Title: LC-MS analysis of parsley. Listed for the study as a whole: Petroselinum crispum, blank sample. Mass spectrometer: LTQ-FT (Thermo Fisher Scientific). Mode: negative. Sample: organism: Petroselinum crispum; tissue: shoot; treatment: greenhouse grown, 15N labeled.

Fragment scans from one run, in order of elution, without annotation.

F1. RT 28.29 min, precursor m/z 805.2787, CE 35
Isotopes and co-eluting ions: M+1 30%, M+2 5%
strong (>30%): 566.883 645.185 687.444 765.150
medium (5-30%): 277.253 335.301 342.146 383.135 415.169 466.777 483.214 543.380 553.249 623.394 685.335 735.346 763.288 773.130

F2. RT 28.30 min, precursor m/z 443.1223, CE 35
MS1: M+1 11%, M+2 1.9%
strong (>30%): 426.313 427.193
medium (5-30%): 253.045
weak (<5%): 157.056 174.988 251.135 252.210 365.131 409.243 425.186

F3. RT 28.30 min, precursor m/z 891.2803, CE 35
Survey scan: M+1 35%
strong (>30%): 386.069 443.373 525.970 530.052 576.051 589.127 654.650 729.981 741.894 768.472 770.240 772.508 810.074 847.801 873.813

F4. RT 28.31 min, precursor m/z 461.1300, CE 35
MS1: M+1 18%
strong (>30%): 417.228
medium (5-30%): 285.151 443.266
weak (<5%): 161.099 415.182

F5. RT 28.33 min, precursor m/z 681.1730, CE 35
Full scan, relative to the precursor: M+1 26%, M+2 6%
strong (>30%): 317.252 405.330 443.035 519.275 559.203 619.212 635.462 662.114 663.411
medium (5-30%): 376.056 471.167 478.320 484.140 515.286 595.428 598.192 623.394 627.149

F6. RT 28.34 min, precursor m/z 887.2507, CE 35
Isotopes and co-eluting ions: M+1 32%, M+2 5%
strong (>30%): 443.361 517.489 551.389 555.093 599.135 609.974 643.336 763.204 843.543 868.878

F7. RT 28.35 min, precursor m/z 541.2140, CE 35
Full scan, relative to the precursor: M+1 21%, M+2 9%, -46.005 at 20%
strong (>30%): 495.289
medium (5-30%): 475.072 497.156 507.157 523.125
weak (<5%): 199.180 275.125 411.222 431.278 457.203 461.006 465.284 489.394 498.314 505.107 524.831

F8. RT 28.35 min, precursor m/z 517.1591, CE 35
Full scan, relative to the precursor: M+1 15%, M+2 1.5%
strong (>30%): 500.250
medium (5-30%): 323.216 324.175 420.304 482.278
weak (<5%): 306.149 307.243 458.179 472.305 499.225

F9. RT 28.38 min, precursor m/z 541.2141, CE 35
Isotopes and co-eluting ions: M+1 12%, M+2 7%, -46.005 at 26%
strong (>30%): 495.317
medium (5-30%): 497.144 523.122
weak (<5%): 411.212 431.404 443.146 455.135 457.159 475.365 489.023 507.252

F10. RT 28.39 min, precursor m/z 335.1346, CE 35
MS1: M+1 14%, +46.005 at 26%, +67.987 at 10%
strong (>30%): 100.977 113.022 118.881 142.959 155.129 173.040 179.041 317.238
medium (5-30%): 125.091 130.906 148.958 160.908 183.094 247.155 275.185 289.016 291.175 292.953

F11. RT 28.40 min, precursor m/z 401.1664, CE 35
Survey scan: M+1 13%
strong (>30%): 265.113 324.912 355.291
medium (5-30%): 383.074
weak (<5%): 309.156 357.181

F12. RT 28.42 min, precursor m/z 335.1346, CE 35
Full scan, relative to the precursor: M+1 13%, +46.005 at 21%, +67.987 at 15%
strong (>30%): 100.912 112.976 118.840 143.008 155.070 173.089 178.883 317.172
medium (5-30%): 130.941 148.915 160.934 247.255 257.027 263.157 275.159 288.855 291.174 305.196

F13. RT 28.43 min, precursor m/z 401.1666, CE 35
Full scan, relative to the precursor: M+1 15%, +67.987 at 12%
strong (>30%): 265.078 325.003 355.184
weak (<5%): 239.149 252.888 357.184 383.232

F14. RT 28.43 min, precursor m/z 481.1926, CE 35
strong (>30%): 397.189 463.137
medium (5-30%): 253.112 283.076 309.253 327.227 353.114 363.055 369.191 379.090 384.987 415.134 419.037 428.991 435.170 437.115 445.041 447.049

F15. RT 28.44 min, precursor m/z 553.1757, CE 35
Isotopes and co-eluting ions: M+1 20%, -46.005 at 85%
strong (>30%): 507.166 509.266
medium (5-30%): 179.025 191.069 490.381 511.362 535.233
weak (<5%): 302.102 351.201 373.244 377.122 379.091 390.981 430.251 463.330 492.919 534.299 544.505

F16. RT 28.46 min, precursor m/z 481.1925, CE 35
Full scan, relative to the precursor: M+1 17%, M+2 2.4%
strong (>30%): 397.179 463.136
medium (5-30%): 264.978 283.312 309.191 353.087 361.018 363.087 369.118 371.061 385.048 391.207 415.175 429.184 435.208 437.112 445.030
weak (<5%): 447.128

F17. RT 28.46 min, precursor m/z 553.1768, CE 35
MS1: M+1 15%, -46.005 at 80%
strong (>30%): 507.074 509.305
weak (<5%): 191.038 344.359 373.187 423.113 431.247 433.240 437.408 447.229 449.269 469.337 491.152 493.473 507.823 534.199 535.345

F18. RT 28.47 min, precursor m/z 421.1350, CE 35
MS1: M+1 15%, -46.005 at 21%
strong (>30%): 375.062
medium (5-30%): 259.226 300.845 326.989 333.094 356.874 361.311 377.075 379.390 403.200 406.420
weak (<5%): 258.201 304.353 315.066 345.068 363.211 382.985 388.996

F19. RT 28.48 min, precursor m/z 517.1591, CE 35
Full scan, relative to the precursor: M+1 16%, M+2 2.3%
strong (>30%): 500.183
medium (5-30%): 308.134 323.193 324.263 482.261 499.150
weak (<5%): 420.280 422.218 472.013 481.333

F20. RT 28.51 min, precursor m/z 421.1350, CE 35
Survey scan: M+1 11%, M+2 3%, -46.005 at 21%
strong (>30%): 375.018
medium (5-30%): 195.066 259.190 301.035 327.144 333.397 357.104 377.211 403.262
weak (<5%): 223.250 288.937 291.065 308.799 318.929 323.273 334.909 353.355 359.218

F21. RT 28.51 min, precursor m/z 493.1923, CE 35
strong (>30%): 271.147 291.159 475.165
medium (5-30%): 149.019 160.957 181.015 191.056 197.077 221.058 257.137 275.070 292.983 343.158 361.041 373.083 377.183 403.244 448.904

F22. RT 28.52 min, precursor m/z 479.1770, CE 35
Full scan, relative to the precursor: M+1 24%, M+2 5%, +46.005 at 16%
strong (>30%): 317.047 433.200 461.158
medium (5-30%): 233.111 285.287 363.155 364.252 382.924 387.316 389.177 391.020 396.976 402.901 405.031 419.066 427.139 435.395 449.484

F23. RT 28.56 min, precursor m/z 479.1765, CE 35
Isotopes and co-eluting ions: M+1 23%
strong (>30%): 361.169 363.272 389.194 391.227 433.026 435.292 461.211
medium (5-30%): 152.806 207.157 293.153 317.117 347.142 363.917 387.187 405.233 423.147 431.299 445.069

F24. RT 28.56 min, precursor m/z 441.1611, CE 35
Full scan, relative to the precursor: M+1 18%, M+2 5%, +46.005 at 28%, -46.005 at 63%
strong (>30%): 395.085 423.233
medium (5-30%): 191.118 213.028 216.991 235.141 279.253 297.072 309.265 311.123 378.875 381.166 397.081 405.353 433.063
weak (<5%): 161.129 180.833 353.157

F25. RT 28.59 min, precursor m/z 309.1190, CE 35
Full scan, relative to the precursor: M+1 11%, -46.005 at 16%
strong (>30%): 263.188
medium (5-30%): 257.092 275.025
weak (<5%): 112.983 118.953 160.926 178.997 236.948 291.102

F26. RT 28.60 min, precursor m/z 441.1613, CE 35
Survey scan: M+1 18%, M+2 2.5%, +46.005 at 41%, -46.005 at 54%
strong (>30%): 311.074 395.008 397.280 423.325
medium (5-30%): 156.799 175.166 213.047 265.231 279.289 309.337 319.183 353.206 369.917 379.203 380.963 389.258 399.422 404.939

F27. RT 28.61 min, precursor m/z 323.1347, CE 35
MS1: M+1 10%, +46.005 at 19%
strong (>30%): 112.972 118.981 143.017 160.981 178.997 293.182 305.155
medium (5-30%): 101.049 125.012 129.091 130.943 148.940 193.041 219.142 263.093 281.060
weak (<5%): 217.087 235.178

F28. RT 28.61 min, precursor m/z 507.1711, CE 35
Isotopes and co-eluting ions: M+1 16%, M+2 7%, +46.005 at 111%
strong (>30%): 293.178 459.131 489.177
medium (5-30%): 232.953 471.254
weak (<5%): 190.933 461.207

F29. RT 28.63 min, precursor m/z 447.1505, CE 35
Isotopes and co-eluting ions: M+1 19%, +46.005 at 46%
strong (>30%): 293.167 429.105
weak (<5%): 353.194

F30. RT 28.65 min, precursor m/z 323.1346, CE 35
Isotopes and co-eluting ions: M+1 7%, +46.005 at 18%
strong (>30%): 112.915 118.960 143.054 160.990 178.959 305.109
medium (5-30%): 101.001 125.038 130.966 149.049 219.066 262.981 278.971 293.125 308.160
weak (<5%): 192.902 236.886 286.975

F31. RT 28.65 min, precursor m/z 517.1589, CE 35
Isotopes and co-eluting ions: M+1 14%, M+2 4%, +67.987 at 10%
strong (>30%): 499.182
medium (5-30%): 307.042 323.189 431.045 471.099 481.276
weak (<5%): 156.984 305.045 355.031 401.368 419.179 427.360 437.184

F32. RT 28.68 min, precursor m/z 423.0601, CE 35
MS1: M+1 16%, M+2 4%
strong (>30%): 199.118 215.075 261.006
medium (5-30%): 181.004 242.917 343.231 375.970
weak (<5%): 119.062 162.973 358.124 379.204 405.215

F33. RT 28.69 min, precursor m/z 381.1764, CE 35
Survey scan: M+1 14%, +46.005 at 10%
strong (>30%): 335.231
medium (5-30%): 241.072 257.220 309.224 346.982 363.224
weak (<5%): 129.005 146.901 180.982 242.157 251.146 275.101 291.052 337.036

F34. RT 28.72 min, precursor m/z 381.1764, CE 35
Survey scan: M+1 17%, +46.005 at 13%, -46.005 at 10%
strong (>30%): 335.220
medium (5-30%): 241.111 275.036 309.200 337.259 363.246
weak (<5%): 161.129 181.139 201.108 251.199 257.147 279.254 323.302 347.184 361.184

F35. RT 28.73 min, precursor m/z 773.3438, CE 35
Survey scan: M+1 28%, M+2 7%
strong (>30%): 493.303 729.274
medium (5-30%): 264.995 277.150 278.996 471.250 475.058 509.209 577.146 591.172 607.248 609.377 653.644 654.448 669.422 713.443 735.275 755.473

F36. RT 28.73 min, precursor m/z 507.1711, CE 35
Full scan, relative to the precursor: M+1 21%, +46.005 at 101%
strong (>30%): 293.168 459.080 489.111
medium (5-30%): 461.339 471.142
weak (<5%): 233.063 365.048 421.356

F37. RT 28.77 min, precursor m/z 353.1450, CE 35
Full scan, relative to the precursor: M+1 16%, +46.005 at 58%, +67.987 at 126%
strong (>30%): 221.030
medium (5-30%): 161.004 335.196
weak (<5%): 233.195

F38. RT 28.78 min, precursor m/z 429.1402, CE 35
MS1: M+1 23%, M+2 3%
strong (>30%): 293.145
medium (5-30%): 125.003 233.100
weak (<5%): 130.984 148.851 190.945 295.039 296.105 297.195 383.035 410.981

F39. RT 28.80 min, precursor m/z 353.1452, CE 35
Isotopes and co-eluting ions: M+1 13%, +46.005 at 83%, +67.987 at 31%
strong (>30%): 221.075
medium (5-30%): 161.028
weak (<5%): 112.998 233.088 335.188

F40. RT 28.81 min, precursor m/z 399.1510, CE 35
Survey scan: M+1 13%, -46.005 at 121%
strong (>30%): 237.086 353.211 381.191
medium (5-30%): 265.198 266.119 267.069 339.132
weak (<5%): 161.174 174.978 193.202 218.830 235.287 279.241 319.017 324.927 363.336

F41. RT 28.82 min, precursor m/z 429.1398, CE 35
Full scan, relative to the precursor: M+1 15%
strong (>30%): 293.116
medium (5-30%): 124.938 191.125 233.080
weak (<5%): 148.933 323.344 339.083 383.108

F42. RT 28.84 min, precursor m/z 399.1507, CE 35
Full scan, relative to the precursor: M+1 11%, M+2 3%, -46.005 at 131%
strong (>30%): 237.000 353.213 381.149
medium (5-30%): 265.221 267.164 279.191 325.096 337.092 363.322
weak (<5%): 120.975 135.078 160.943 170.795 192.224 219.104 296.926 355.310 379.146

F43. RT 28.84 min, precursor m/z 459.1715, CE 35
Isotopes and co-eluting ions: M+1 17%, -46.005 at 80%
strong (>30%): 413.269
medium (5-30%): 293.144 341.190
weak (<5%): 415.342 429.403

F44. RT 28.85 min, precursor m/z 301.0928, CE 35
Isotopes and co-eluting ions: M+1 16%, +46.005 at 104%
strong (>30%): 139.081 160.948 169.026
medium (5-30%): 100.924 112.865 124.020 155.085 159.074 181.088 223.062 257.110 271.160 283.155
weak (<5%): 125.060 143.073 149.116 164.975 265.068

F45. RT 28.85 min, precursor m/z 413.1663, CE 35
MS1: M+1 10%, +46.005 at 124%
strong (>30%): 281.177
medium (5-30%): 160.984 233.109 293.150
weak (<5%): 124.944 159.010

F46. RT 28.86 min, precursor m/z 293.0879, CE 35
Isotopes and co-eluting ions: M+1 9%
strong (>30%): 118.943 125.053 131.007 233.157
medium (5-30%): 89.049 142.993 160.985 171.089 173.062 191.015 221.102 247.054 248.941 251.129 265.167 275.027 278.278 293.091

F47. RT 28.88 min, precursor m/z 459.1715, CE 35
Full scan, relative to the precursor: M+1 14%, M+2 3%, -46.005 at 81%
strong (>30%): 413.197
medium (5-30%): 293.175 341.156 369.157 441.191
weak (<5%): 149.129 173.187 182.861 233.246 279.016 323.269 337.315 391.210 397.247 423.141 429.387

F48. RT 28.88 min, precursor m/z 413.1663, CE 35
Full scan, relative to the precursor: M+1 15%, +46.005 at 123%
strong (>30%): 281.144
medium (5-30%): 160.969 233.104
weak (<5%): 292.990 395.100

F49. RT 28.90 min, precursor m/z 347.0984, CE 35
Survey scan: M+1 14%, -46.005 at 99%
strong (>30%): 166.954 183.109 301.046
medium (5-30%): 227.073 329.175
weak (<5%): 185.015

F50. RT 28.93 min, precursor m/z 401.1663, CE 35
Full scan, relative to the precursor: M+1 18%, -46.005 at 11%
strong (>30%): 355.223
medium (5-30%): 181.071 209.125 248.968 265.115 279.127 357.198
weak (<5%): 191.027 237.163 239.218 261.202 383.011

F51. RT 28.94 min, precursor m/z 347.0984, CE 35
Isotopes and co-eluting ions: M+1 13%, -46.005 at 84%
strong (>30%): 167.058 183.084 301.106
medium (5-30%): 227.170 328.918

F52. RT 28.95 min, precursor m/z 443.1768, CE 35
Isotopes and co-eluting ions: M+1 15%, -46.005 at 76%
strong (>30%): 425.184
medium (5-30%): 249.044 251.177 381.170 397.163 399.287 407.065 426.000
weak (<5%): 174.800 281.123 363.158 371.315 428.348

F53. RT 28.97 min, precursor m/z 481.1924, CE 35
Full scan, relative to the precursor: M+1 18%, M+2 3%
strong (>30%): 361.092 363.160 397.080 463.212
medium (5-30%): 179.085 264.971 301.309 341.216 357.234 359.222 365.347 385.147 391.067 403.300 414.921 419.064 435.188 445.084

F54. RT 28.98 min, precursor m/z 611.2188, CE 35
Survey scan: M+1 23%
strong (>30%): 493.174
weak (<5%): 271.108 290.979 309.074 567.199

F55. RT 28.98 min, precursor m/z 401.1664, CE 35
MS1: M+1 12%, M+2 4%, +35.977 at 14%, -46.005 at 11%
strong (>30%): 249.016 355.155
medium (5-30%): 147.016 181.088 207.169 209.079 219.211 221.164 237.069 261.092 265.228 273.217 279.157 291.017 339.077 357.064 383.172
weak (<5%): 309.142

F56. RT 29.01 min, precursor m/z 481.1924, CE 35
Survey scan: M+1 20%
strong (>30%): 361.085 363.211 397.085 463.021
medium (5-30%): 251.019 319.242 333.260 353.120 369.210 385.053 391.186 415.044 433.075 435.110 437.131 444.971 446.959 451.431

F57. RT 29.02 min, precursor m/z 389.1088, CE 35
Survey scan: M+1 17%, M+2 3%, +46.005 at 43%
strong (>30%): 197.069 227.146 359.193
weak (<5%): 179.093

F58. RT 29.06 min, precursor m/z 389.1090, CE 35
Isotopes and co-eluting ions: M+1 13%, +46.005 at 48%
strong (>30%): 197.064 227.073 359.205
weak (<5%): 164.026 179.050

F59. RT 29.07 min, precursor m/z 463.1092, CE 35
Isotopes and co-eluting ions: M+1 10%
strong (>30%): 331.082 445.133
medium (5-30%): 167.124 168.062 168.991 178.947 269.231 287.145 301.116 313.145 417.104 419.227
weak (<5%): 148.901 149.964 151.033 193.002 223.020 343.088

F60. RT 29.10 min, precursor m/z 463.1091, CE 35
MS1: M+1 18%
strong (>30%): 331.063 445.215
medium (5-30%): 167.010 167.985 169.051 269.099 287.190 313.245 417.201 419.131
weak (<5%): 150.020 151.093 179.096 223.091 301.059 343.050 373.177

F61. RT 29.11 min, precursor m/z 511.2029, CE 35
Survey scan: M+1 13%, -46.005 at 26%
strong (>30%): 187.168 335.177 343.179 349.121 451.214 465.224 493.326
medium (5-30%): 156.971 160.918 174.937 289.244 336.855 341.161 377.167 393.295 403.363 431.358 467.135

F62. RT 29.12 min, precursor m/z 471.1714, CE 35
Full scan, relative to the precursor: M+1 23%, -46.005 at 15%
strong (>30%): 353.246
medium (5-30%): 343.307 425.163 453.197
weak (<5%): 177.039 251.285 399.236 427.028 435.251

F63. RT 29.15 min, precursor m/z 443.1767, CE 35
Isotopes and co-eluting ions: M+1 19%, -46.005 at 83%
strong (>30%): 397.158 425.211
weak (<5%): 156.892 251.277 337.262 365.156 399.887 407.426

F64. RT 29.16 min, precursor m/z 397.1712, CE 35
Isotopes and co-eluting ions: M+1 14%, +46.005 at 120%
strong (>30%): 265.161
medium (5-30%): 161.049 191.041 293.144
weak (<5%): 125.062 130.932 148.982 158.971 233.038 351.168 352.998

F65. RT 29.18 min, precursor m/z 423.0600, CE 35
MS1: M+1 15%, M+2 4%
strong (>30%): 199.039 214.995 261.000
medium (5-30%): 181.086 242.872 343.223
weak (<5%): 119.052 379.169

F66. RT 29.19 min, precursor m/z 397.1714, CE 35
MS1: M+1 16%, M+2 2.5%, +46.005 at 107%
strong (>30%): 265.164
medium (5-30%): 148.878 160.990 191.114 353.091
weak (<5%): 233.033 293.108 311.038 351.135

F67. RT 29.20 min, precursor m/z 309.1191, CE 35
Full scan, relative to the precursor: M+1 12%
strong (>30%): 100.898 113.023 118.945 143.023 263.048 275.172 291.134
medium (5-30%): 88.960 129.060 130.945 147.122 148.992 160.873 178.947 191.100 220.209 257.031 265.138

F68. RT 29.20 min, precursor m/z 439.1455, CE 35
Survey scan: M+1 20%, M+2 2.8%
strong (>30%): 379.168 421.170
medium (5-30%): 157.081 160.903 175.032 263.127 276.898 321.135 351.150 359.254 377.151 393.228 395.189 403.117
weak (<5%): 231.123 319.218 331.389 409.013

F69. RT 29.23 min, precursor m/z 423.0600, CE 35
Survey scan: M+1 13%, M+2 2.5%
strong (>30%): 199.014 215.018 261.072
medium (5-30%): 181.106 242.911 343.181
weak (<5%): 119.081 163.121 379.162

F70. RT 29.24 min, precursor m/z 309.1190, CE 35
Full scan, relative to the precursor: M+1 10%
strong (>30%): 101.015 112.880 118.967 143.059 257.094 291.071
medium (5-30%): 88.927 125.133 129.077 131.001 145.004 147.094 149.024 160.946 179.067 251.055 263.205 275.122

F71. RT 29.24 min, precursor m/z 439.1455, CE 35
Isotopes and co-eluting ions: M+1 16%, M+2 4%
strong (>30%): 174.919 263.083 379.198 421.202
medium (5-30%): 156.930 158.986 161.050 197.127 275.077 303.205 321.251 351.200 359.238 377.225 393.117 395.190 397.166 403.217

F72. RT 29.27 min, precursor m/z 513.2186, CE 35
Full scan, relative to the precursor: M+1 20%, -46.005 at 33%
strong (>30%): 467.291
medium (5-30%): 341.170 351.107 395.277
weak (<5%): 189.138 291.242 495.192

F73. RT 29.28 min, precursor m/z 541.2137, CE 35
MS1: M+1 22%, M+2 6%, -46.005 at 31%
strong (>30%): 495.151
medium (5-30%): 361.256 379.276 457.292 475.290 497.212 504.867 523.076
weak (<5%): 257.125 326.975 335.012 421.051 431.197 455.102 479.268 521.495 524.034 532.128

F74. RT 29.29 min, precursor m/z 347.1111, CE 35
strong (>30%): 167.112 301.098
medium (5-30%): 183.131 227.010 329.032
weak (<5%): 166.168 231.272 303.088
